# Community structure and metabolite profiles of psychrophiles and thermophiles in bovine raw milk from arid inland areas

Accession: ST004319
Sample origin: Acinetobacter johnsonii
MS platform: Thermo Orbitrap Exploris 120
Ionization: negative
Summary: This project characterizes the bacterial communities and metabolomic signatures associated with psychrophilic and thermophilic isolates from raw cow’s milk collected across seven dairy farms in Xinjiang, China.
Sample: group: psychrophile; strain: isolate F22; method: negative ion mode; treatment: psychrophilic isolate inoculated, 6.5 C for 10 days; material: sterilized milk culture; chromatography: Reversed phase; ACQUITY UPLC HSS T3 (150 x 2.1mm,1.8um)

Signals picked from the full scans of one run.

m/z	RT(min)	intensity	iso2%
750.5406	7.11	1.2e5	-
959.5984	7.11	1.2e5	-
756.5591	7.11	1.2e5	-
760.5266	7.12	1.7e5	-
834.5240	7.12	1.4e5	-
598.5073	7.12	1.4e5	-
664.3068	7.12	1.1e5	-
827.1630	7.12	1.1e5	-
582.3813	7.13	1.4e5	-
370.3417	7.13	1.1e5	-
620.2785	7.13	1.7e5	-
794.5484	7.13	1.5e5	-
833.6657	7.13	1.4e5	-
768.4320	7.13	1.3e5	-
588.3286	7.13	1.3e5	-
720.4928	7.13	1.2e5	-
100.9262	7.14	1.5e5	-
899.5359	7.14	1.3e5	-
757.5774	7.14	1.6e5	-
903.5933	7.14	1.5e5	-
792.2882	7.14	1.3e5	-
405.0904	7.14	1.2e5	-
520.1790	7.15	1.6e5	-
770.5780	7.15	1.2e5	-
649.0908	7.15	1.1e5	-
115.9212	7.15	1.0e5	-
767.4290	7.15	1.7e5	-
808.6281	7.15	1.6e5	-
816.4483	7.15	1.4e5	-
493.3392	7.15	1.2e5	-
645.5306	7.15	1.2e5	-
719.3565	7.16	1.5e5	-
529.1824	7.16	1.7e5	-
717.5288	7.16	1.3e5	-
627.5408	7.16	1.2e5	-
449.2947	7.16	1.1e5	-
659.1896	7.16	1.0e5	-
531.4105	7.17	1.7e5	-
730.9723	7.17	1.6e5	-
100.9613	7.17	1.5e5	-
